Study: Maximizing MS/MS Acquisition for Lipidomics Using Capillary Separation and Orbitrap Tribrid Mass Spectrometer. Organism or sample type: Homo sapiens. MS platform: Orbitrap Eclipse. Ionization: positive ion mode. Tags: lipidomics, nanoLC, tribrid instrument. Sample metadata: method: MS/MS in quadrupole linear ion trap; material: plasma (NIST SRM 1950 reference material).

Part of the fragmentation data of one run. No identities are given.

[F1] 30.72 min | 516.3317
85.1081 / 6
88.1030 / 7
102.0870 / 100
103.9710 / 4
119.1420 / 51
127.0640 / 5
135.1650 / 3
284.9500 / 5
305.3100 / 4
321.9131 / 3
346.0991 / 4
355.3440 / 20
403.4450 / 4
415.1310 / 3
455.9320 / 4
460.2570 / 4
498.1880 / 5
499.3941 / 4

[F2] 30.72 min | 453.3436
73.0831 / 2
81.0381 / 4
85.1171 / 3
95.0990 / 4
99.9580 / 3
109.0721 / 7
173.0420 / 3
209.1920 / 7
210.0491 / 10
226.0870 / 9
326.2310 / 3
326.6540 / 3
335.9920 / 4
336.3670 / 4
411.0901 / 3
417.1090 / 4
435.3530 / 39
453.3491 / 100

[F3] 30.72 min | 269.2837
57.0210 / 25
80.9231 / 8
85.0460 / 5
87.0421 / 4
95.0541 / 12
97.0820 / 13
99.0670 / 100
101.0861 / 3
109.0800 / 7
121.0921 / 5
123.1380 / 8
125.1121 / 8
137.0650 / 4
184.9601 / 3
195.0730 / 11
212.9960 / 4
227.0421 / 5
241.1320 / 3

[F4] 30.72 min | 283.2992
54.9471 / 11
56.9110 / 2
88.0161 / 38
142.0760 / 100

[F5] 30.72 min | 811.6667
184.0871 / 100
184.9870 / 11
627.6691 / 4
628.6880 / 15
752.6951 / 11

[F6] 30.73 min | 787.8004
86.9710 / 35
95.8970 / 8
97.9990 / 13
104.9180 / 8
106.8840 / 10
120.0060 / 2
126.9350 / 7
127.9560 / 10
182.9230 / 18
184.1330 / 100
186.1120 / 2
264.2740 / 22
586.6700 / 13
604.6750 / 3
710.6321 / 4
769.7260 / 3

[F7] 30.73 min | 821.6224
86.0990 / 8
184.0161 / 100
185.0641 / 16
638.7300 / 22
762.5640 / 19

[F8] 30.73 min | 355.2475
57.0311 / 14
70.9330 / 2
73.0331 / 62
75.0710 / 2
90.9751 / 57
95.0771 / 2
123.0640 / 3
151.0170 / 3
165.2130 / 3
192.9660 / 2
225.0550 / 3
249.1261 / 15
267.1500 / 13
268.8460 / 8
269.2520 / 4
277.3100 / 5
285.0530 / 100
295.0721 / 3

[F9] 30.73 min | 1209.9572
86.0610 / 14
104.1050 / 11
125.0501 / 5
184.1290 / 100
547.3340 / 7
605.2441 / 9
606.1350 / 4
606.5130 / 11
607.0350 / 5
607.4070 / 6
629.1371 / 5
632.4871 / 4
785.4540 / 6
786.7130 / 4
844.7590 / 4
951.4800 / 4
968.5521 / 6
969.8080 / 6

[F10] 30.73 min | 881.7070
86.0550 / 5
184.0890 / 100
185.1530 / 31
186.0270 / 18

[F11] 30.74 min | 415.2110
56.9860 / 2
71.0090 / 2
73.0160 / 4
74.0890 / 3
85.0670 / 2
91.0290 / 14
110.8720 / 5
117.0610 / 2
119.1200 / 100
120.1431 / 49
122.9761 / 3
129.0481 / 7
136.0531 / 2
187.0790 / 2
216.0620 / 4
344.8860 / 6
345.8060 / 16
346.1390 / 7

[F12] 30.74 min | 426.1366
58.9140 / 20
71.0750 / 30
84.0881 / 16
85.0011 / 32
99.0480 / 32
100.0471 / 15
101.0431 / 84
123.1550 / 22
125.9320 / 14
154.9681 / 28
210.2550 / 24
228.9511 / 75
271.2041 / 23
291.2200 / 19
331.7460 / 16
355.9990 / 100
372.2920 / 19
383.7291 / 48

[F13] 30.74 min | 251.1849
56.9810 / 57
58.9151 / 100
60.0410 / 24
95.0141 / 13
96.1340 / 18
101.0291 / 31
139.9621 / 20
149.0510 / 25
150.0670 / 40
152.0550 / 19
195.8400 / 13
196.1600 / 50
206.0200 / 14
215.9020 / 14
224.0920 / 35
233.8310 / 25
234.1690 / 24
235.0801 / 56

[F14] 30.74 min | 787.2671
184.1820 / 100
185.0370 / 31
186.0260 / 11

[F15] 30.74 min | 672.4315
89.0290 / 61
123.1110 / 82
133.0250 / 70
173.1410 / 49
183.8650 / 65
202.0971 / 53
299.2591 / 63
311.3210 / 57
323.8191 / 48
355.1421 / 69
356.9290 / 88
399.2231 / 100
427.0120 / 44
452.3750 / 45
476.2881 / 56
515.1160 / 64
533.6510 / 98
592.5380 / 46

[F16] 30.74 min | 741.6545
184.0950 / 100
185.0570 / 23
186.0541 / 29
314.3110 / 15
410.7951 / 33
425.6691 / 14
467.7411 / 39
481.7990 / 19
494.7491 / 18
495.2541 / 24
509.7670 / 65
523.8260 / 38
534.9920 / 14
536.9150 / 90
537.3430 / 14
600.6500 / 87
618.5861 / 25
618.9460 / 87

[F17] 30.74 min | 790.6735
125.0680 / 2
184.1700 / 100
185.0450 / 41
186.0060 / 27
187.0311 / 3

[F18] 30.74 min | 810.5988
184.0531 / 100
185.0500 / 11
627.6541 / 3
628.6750 / 14
752.7061 / 11

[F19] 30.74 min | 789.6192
184.0720 / 100
185.0260 / 78
185.8700 / 32

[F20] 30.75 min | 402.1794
73.0310 / 8
99.0500 / 100
99.9390 / 36
148.9620 / 11
149.9410 / 7
167.0280 / 11
171.1450 / 10
221.1020 / 23
222.1250 / 31
225.0350 / 42
226.0730 / 45
239.1730 / 22
240.1400 / 32
295.1350 / 14
295.8190 / 9
296.2191 / 42
299.9630 / 12
314.1170 / 17

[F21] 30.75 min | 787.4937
105.0660 / 2
183.8870 / 100
264.2620 / 7
586.6720 / 5
769.7141 / 5

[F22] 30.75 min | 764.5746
81.0560 / 6
87.0540 / 6
102.0250 / 52
164.1591 / 7
184.0570 / 100
185.0111 / 38
186.0771 / 44
201.1280 / 8
262.2460 / 6
263.1851 / 7
286.0891 / 7
381.4150 / 7
392.2460 / 6
466.1990 / 8
519.2040 / 6
552.3011 / 7
624.4560 / 22
625.2090 / 6

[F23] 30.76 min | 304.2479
55.0001 / 7
69.0210 / 52
81.0940 / 5
83.0940 / 4
87.9340 / 5
90.9180 / 3
95.0591 / 4
98.9040 / 10
109.0661 / 6
111.1070 / 100
112.9170 / 11
159.0750 / 3
198.1750 / 3
199.0410 / 3
214.9401 / 3
241.1481 / 5
258.2261 / 3
304.2440 / 27

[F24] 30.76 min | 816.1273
85.9720 / 10
104.0150 / 2
124.8880 / 2
184.0950 / 100
184.9871 / 15
185.9560 / 3
299.1970 / 3
354.9191 / 5
635.6600 / 7

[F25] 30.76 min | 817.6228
86.0841 / 5
124.9660 / 2
184.0730 / 100
185.0650 / 25
186.0421 / 18
187.0701 / 3

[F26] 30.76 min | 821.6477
86.0290 / 8
125.0431 / 2
184.0880 / 100
185.0710 / 15
638.2311 / 3
638.6990 / 16
762.5950 / 20

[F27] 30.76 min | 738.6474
74.0851 / 4
86.1121 / 5
87.0380 / 3
184.1030 / 100
185.0611 / 5
185.9040 / 8
262.2390 / 24
263.2141 / 20
264.2110 / 11
265.1371 / 3
359.2430 / 3
552.3330 / 5
553.6690 / 3
607.4960 / 2
608.7970 / 5
612.7470 / 3
613.6050 / 18
660.1130 / 2

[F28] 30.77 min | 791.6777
86.0920 / 7
87.0760 / 3
124.9491 / 2
184.0630 / 100
185.0800 / 45
186.0560 / 43
187.0190 / 12
314.3251 / 7
732.5120 / 2
791.6720 / 3

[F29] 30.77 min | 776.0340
184.0410 / 80
315.3720 / 16
356.7510 / 18
384.7560 / 42
426.7321 / 69
441.8000 / 34
468.7950 / 44
483.8521 / 36
510.8701 / 100
514.8301 / 54
526.9260 / 18
542.9250 / 82
552.9131 / 13
578.9020 / 49
592.0220 / 33
606.0250 / 49
652.6740 / 20
716.0590 / 65

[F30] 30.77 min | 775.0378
86.0690 / 6
184.0670 / 94
184.9910 / 10
314.2950 / 43
315.3330 / 100
383.7080 / 9
425.7591 / 10
467.7061 / 7
468.0240 / 6
482.8490 / 11
509.9740 / 21
513.7231 / 7
541.9360 / 15
551.9970 / 6
577.9301 / 12
591.0051 / 5
605.0411 / 10
715.0430 / 17

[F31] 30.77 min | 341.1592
54.9051 / 24
56.9590 / 34
66.9530 / 8
69.0430 / 7
73.0891 / 100
75.0680 / 4
81.0791 / 10
83.0360 / 5
85.0710 / 8
91.0790 / 90
95.0640 / 17
99.0881 / 96
109.1330 / 7
123.0500 / 8
285.2160 / 10
299.1501 / 5
323.1030 / 4
324.9790 / 34

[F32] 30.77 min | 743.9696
184.0471 / 62
384.6610 / 14
399.9021 / 14
412.7610 / 32
427.4471 / 13
427.9111 / 21
454.7640 / 35
469.7570 / 37
496.6750 / 25
497.0890 / 23
511.8320 / 75
525.9620 / 24
538.9240 / 100
578.6710 / 12
620.8101 / 61
621.2390 / 24
701.7990 / 13
743.9771 / 47

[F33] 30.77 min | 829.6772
86.0660 / 7
104.0370 / 2
124.9820 / 2
184.0491 / 100
185.0550 / 13
186.0240 / 10
635.4730 / 3
646.4841 / 7
646.9020 / 2
770.5950 / 5

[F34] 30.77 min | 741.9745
86.0800 / 5
184.0700 / 100
291.0570 / 4
398.8091 / 5
411.8050 / 6
426.7580 / 8
453.8070 / 16
468.6710 / 6
469.3820 / 4
495.8680 / 17
496.5710 / 3
509.7960 / 7
510.6060 / 7
510.9490 / 9
536.9150 / 4
537.8130 / 23
619.8990 / 23
620.3000 / 3

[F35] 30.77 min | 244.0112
54.9501 / 75
72.9651 / 21
81.1010 / 4
83.0510 / 100
85.0010 / 2
95.0791 / 2
111.9550 / 4
155.1161 / 2
159.9760 / 14
188.1771 / 4
202.2580 / 2
216.0131 / 4
227.1241 / 4

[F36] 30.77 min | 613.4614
95.0830 / 7
109.1091 / 6
262.1860 / 14
263.1660 / 6
264.2270 / 8
265.2370 / 8
313.3670 / 57
314.3611 / 57
339.3260 / 39
340.3021 / 56
357.0451 / 6
357.9420 / 5
389.1860 / 9
445.2291 / 33
500.3871 / 8
501.4051 / 34
557.4780 / 46
578.5751 / 100

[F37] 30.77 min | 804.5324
81.1060 / 3
86.9910 / 3
124.8971 / 3
146.9140 / 14
184.1250 / 100
185.1340 / 16
495.4090 / 4
496.1220 / 4
496.4680 / 5
551.3790 / 10
552.4371 / 10
600.5820 / 9
608.4280 / 11
621.2061 / 4
621.5920 / 6
622.5110 / 95
664.2941 / 6
746.5131 / 30

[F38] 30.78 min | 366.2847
56.9280 / 100
58.9780 / 47
69.0840 / 17
84.9510 / 24
99.1011 / 13
101.0320 / 83
109.1450 / 19
111.0450 / 13
133.0630 / 11
134.0810 / 11
142.0631 / 30
149.0040 / 11
157.0460 / 41
198.2470 / 15
205.1160 / 11
253.0670 / 12
306.1071 / 22
349.4050 / 20

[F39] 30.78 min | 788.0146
183.9100 / 100
264.2711 / 3
586.6321 / 2
769.6570 / 3

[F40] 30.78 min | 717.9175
184.0800 / 100
386.7380 / 22
400.7981 / 11
401.8051 / 10
428.7910 / 27
443.9531 / 8
470.8030 / 15
485.7141 / 17
512.9070 / 46
516.5530 / 10
516.8600 / 11
544.8641 / 9
551.8401 / 8
566.8240 / 8
580.8391 / 11
581.1940 / 9
593.9860 / 12
608.0400 / 19

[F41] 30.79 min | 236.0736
55.9350 / 10
56.9411 / 39
57.9720 / 14
58.9651 / 7
76.9790 / 7
87.0260 / 5
95.0311 / 41
104.0640 / 10
105.0220 / 5
107.1201 / 4
123.1460 / 4
133.0690 / 9
140.9990 / 46
158.9300 / 4
176.1651 / 5
179.1410 / 14
180.0890 / 54
219.0231 / 100

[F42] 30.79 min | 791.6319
86.0891 / 6
124.9950 / 2
184.0410 / 100
185.0580 / 42
186.0421 / 39
187.1090 / 7
314.2501 / 19
774.2761 / 5

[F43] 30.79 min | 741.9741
85.9840 / 4
183.9980 / 100
185.0250 / 3
400.7281 / 3
413.8810 / 6
455.7480 / 7
470.1130 / 4
470.4930 / 4
470.8540 / 6
484.8910 / 3
496.9950 / 7
497.8051 / 6
512.8831 / 13
538.8310 / 4
539.8420 / 15
620.9700 / 4
621.6040 / 8
622.0390 / 16

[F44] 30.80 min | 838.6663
125.0320 / 2
184.0811 / 100
185.0900 / 4
653.6660 / 5
654.6100 / 7
655.6351 / 16
779.6561 / 11

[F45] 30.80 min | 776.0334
184.0511 / 44
358.8351 / 18
386.8491 / 35
401.8480 / 20
428.8750 / 71
443.9460 / 35
469.9561 / 25
470.7761 / 30
485.9480 / 34
512.0601 / 20
512.7980 / 100
516.8630 / 59
544.9401 / 76
580.9930 / 86
607.9460 / 36
653.7280 / 20
654.4200 / 18
718.0550 / 66

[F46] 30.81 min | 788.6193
86.9550 / 2
183.9150 / 100
186.0280 / 3
770.7051 / 2

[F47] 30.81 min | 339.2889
54.9591 / 35
57.0081 / 88
67.0311 / 36
69.0540 / 94
70.9851 / 39
81.0841 / 68
83.0641 / 100
93.0860 / 24
95.0891 / 78
97.0760 / 90
106.9960 / 21
109.1360 / 42
111.1470 / 44
121.1120 / 53
123.0600 / 18
135.0921 / 41
149.0570 / 28
265.2241 / 21

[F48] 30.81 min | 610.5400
109.0680 / 7
122.9711 / 7
227.0861 / 6
239.1920 / 23
268.9411 / 8
284.7870 / 10
285.1350 / 12
299.0781 / 13
311.2410 / 21
313.3791 / 36
337.2290 / 40
339.1760 / 23
355.0960 / 84
419.3740 / 7
507.9840 / 8
575.4990 / 51
587.5051 / 6
610.5360 / 100

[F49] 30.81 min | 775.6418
86.0801 / 10
147.0090 / 18
184.0441 / 100
184.7880 / 2
185.1120 / 15
186.0700 / 4
314.3610 / 14
315.3310 / 22
426.8700 / 3
468.6970 / 3
510.9670 / 4
542.9501 / 3
570.7100 / 13
592.5590 / 29
651.6150 / 3
716.4960 / 18

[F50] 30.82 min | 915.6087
86.0240 / 10
104.1320 / 8
183.9590 / 4
199.9500 / 3
258.0530 / 6
284.0370 / 6
330.2770 / 3
448.0770 / 4
450.3670 / 6
574.2930 / 4
631.3890 / 23
631.9510 / 5
633.4460 / 100
634.1950 / 3
686.5610 / 31
687.0421 / 5
810.4320 / 3
869.5640 / 11

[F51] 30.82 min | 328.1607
56.9350 / 11
57.9910 / 3
61.9211 / 3
85.0871 / 4
88.0700 / 3
90.9840 / 14
98.9920 / 21
152.9861 / 3
153.9440 / 4
221.0700 / 86
225.0701 / 39
226.9821 / 5
230.0380 / 3
232.9230 / 4
234.1060 / 12
238.9921 / 100
239.9270 / 4
251.1510 / 4

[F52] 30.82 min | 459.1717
73.0930 / 26
149.0300 / 67
149.9370 / 25
158.9740 / 84
167.0310 / 35
167.9270 / 30
221.0251 / 50
222.0140 / 48
225.0730 / 62
226.1541 / 75
227.0020 / 20
239.1570 / 71
239.8981 / 22
240.2080 / 36
298.8330 / 30
299.2090 / 29
300.0950 / 67
383.3061 / 100

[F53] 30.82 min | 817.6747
124.9901 / 2
184.1010 / 100
185.0370 / 39
186.0410 / 32
187.0311 / 8

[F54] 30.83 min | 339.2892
56.9260 / 100
69.0711 / 57
70.0440 / 47
70.9850 / 30
80.9630 / 30
83.0840 / 63
95.0180 / 62
97.0800 / 57
98.0840 / 39
107.0601 / 31
109.1280 / 29
111.0981 / 36
135.0350 / 27
149.1180 / 30
182.1170 / 52
209.2311 / 30
210.0980 / 41
227.2130 / 70

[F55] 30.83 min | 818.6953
86.0281 / 5
184.0611 / 100
185.0591 / 19
186.0500 / 19
187.0560 / 6
635.6110 / 3
759.5190 / 4

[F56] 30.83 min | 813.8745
98.0560 / 3
98.9630 / 2
104.9790 / 5
183.9401 / 100
262.2120 / 6
612.6960 / 4
795.7480 / 3

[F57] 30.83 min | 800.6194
184.0681 / 100
184.9861 / 11
252.2570 / 2
264.2310 / 13
602.6671 / 5

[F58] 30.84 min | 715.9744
121.0400 / 20
383.8151 / 73
398.6591 / 31
424.9710 / 24
425.8430 / 97
439.9380 / 20
467.8221 / 100
482.9500 / 34
509.7530 / 40
510.1100 / 29
513.7850 / 21
535.9990 / 31
541.8840 / 48
563.1360 / 25
563.9360 / 24
577.8040 / 32
578.1390 / 38
604.9090 / 48

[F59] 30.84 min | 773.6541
86.1000 / 11
124.9750 / 2
146.9541 / 20
184.1071 / 100
185.0141 / 18
186.0150 / 3
314.3210 / 7
315.3240 / 17
426.7750 / 2
510.8960 / 4
570.5760 / 13
592.5590 / 32
651.5820 / 3
716.4830 / 19

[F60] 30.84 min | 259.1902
56.9510 / 68
83.0080 / 44
99.0841 / 41
100.9761 / 64
105.0770 / 28
109.1241 / 37
111.0670 / 61
123.0171 / 98
129.1100 / 100
135.0461 / 37
147.1250 / 54
148.9770 / 37
161.0880 / 33
175.1540 / 69
189.0580 / 30
199.1840 / 42
203.1321 / 29
241.0420 / 26

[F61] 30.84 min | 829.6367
86.0701 / 11
146.9520 / 3
184.0831 / 100
185.0941 / 17
186.0220 / 5
646.5700 / 13
770.5441 / 4

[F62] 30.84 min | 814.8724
86.8990 / 28
88.1240 / 27
125.8650 / 5
183.1340 / 7
183.8640 / 100
262.2590 / 3
613.7200 / 3
796.7670 / 4

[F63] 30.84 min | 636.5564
81.0400 / 12
95.1130 / 10
109.1210 / 11
184.0310 / 22
263.2310 / 14
337.0800 / 55
339.3840 / 100
400.7980 / 12
442.6920 / 15
454.7440 / 11
470.7721 / 19
484.9450 / 20
485.5670 / 12
498.9371 / 15
512.9110 / 11
538.6890 / 9
601.5291 / 76
636.5480 / 75

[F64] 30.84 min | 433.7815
62.0891 / 3
75.0340 / 4
76.9890 / 9
98.9860 / 100
123.1500 / 8
156.1710 / 3
184.0761 / 13
202.0060 / 20
208.9591 / 6
210.8961 / 19
212.8430 / 4
264.8281 / 4
284.2041 / 8
297.6880 / 5
312.7121 / 6
322.8430 / 6
334.8090 / 39
426.0570 / 4

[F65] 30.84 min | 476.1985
142.1120 / 75
148.9190 / 44
149.9900 / 53
166.9810 / 65
223.0490 / 63
224.1010 / 53
226.0450 / 79
227.0350 / 60
227.9671 / 51
240.1660 / 91
241.0851 / 72
242.0750 / 44
297.0641 / 44
298.0660 / 43
300.1640 / 38
300.9950 / 41
302.0500 / 61
372.1680 / 100

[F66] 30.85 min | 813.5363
86.9370 / 29
98.9931 / 3
99.8570 / 5
183.1730 / 10
183.8740 / 100
262.2510 / 6
612.6721 / 5
795.7271 / 5

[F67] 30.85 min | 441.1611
57.0250 / 6
83.0460 / 5
95.0911 / 6
99.0280 / 100
109.0251 / 6
121.1510 / 5
123.0820 / 7
135.0061 / 11
153.1791 / 5
159.0161 / 15
265.1810 / 14
285.1571 / 5
328.0721 / 10
341.3280 / 6
352.0900 / 40
356.7600 / 12
381.4351 / 16
385.2560 / 11

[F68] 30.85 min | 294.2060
57.0360 / 26
58.9981 / 3
101.1130 / 4
102.0831 / 4
123.0260 / 6
124.0930 / 4
156.9920 / 8
161.0681 / 36
165.0650 / 20
171.0481 / 5
175.0410 / 15
179.0640 / 8
203.1700 / 37
206.0730 / 3
221.0710 / 100
238.2221 / 8
252.1130 / 3
259.0580 / 3

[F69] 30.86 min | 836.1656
86.1100 / 12
146.9431 / 8
183.9861 / 55
185.0120 / 4
613.5801 / 3
652.6951 / 17
653.1721 / 3
653.7220 / 100
776.6620 / 8
777.6880 / 63

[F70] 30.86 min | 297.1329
54.9211 / 14
57.0870 / 21
68.9721 / 11
70.9810 / 11
73.0480 / 28
75.0660 / 7
80.9411 / 10
85.0870 / 9
91.0041 / 18
93.0490 / 12
97.0671 / 9
121.0810 / 6
224.9990 / 33
226.0300 / 17
227.0070 / 100
228.9801 / 21
281.0860 / 16
283.0740 / 20

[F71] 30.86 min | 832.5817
86.0240 / 14
124.9330 / 3
146.9120 / 11
184.0990 / 100
282.2061 / 3
299.0540 / 2
341.3900 / 4
355.1490 / 3
387.3510 / 4
627.4901 / 5
649.2330 / 3
649.6321 / 70
652.6790 / 8
773.5920 / 17

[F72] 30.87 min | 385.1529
73.0150 / 25
91.0580 / 22
149.0760 / 36
151.0501 / 15
167.0251 / 29
169.1001 / 12
221.0840 / 24
223.1070 / 43
225.0611 / 73
226.0421 / 40
227.0701 / 100
228.9231 / 14
239.0220 / 36
239.9380 / 14
240.9950 / 49
297.1541 / 15
301.0660 / 28
358.6860 / 12

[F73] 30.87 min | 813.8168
86.9090 / 32
98.0420 / 2
98.8870 / 2
100.1300 / 2
126.0020 / 12
183.8510 / 100
262.2990 / 6
264.2780 / 2
612.6490 / 6
795.7451 / 5

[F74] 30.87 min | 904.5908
86.0680 / 8
124.8570 / 3
184.0220 / 100
185.0221 / 9
274.0921 / 2
287.1670 / 2
305.8450 / 4
341.3440 / 9
395.8410 / 4
627.5870 / 22
631.6120 / 2
652.6280 / 3
653.5261 / 24
653.9200 / 10
666.3050 / 3
776.5760 / 3
777.5010 / 21
836.6660 / 14
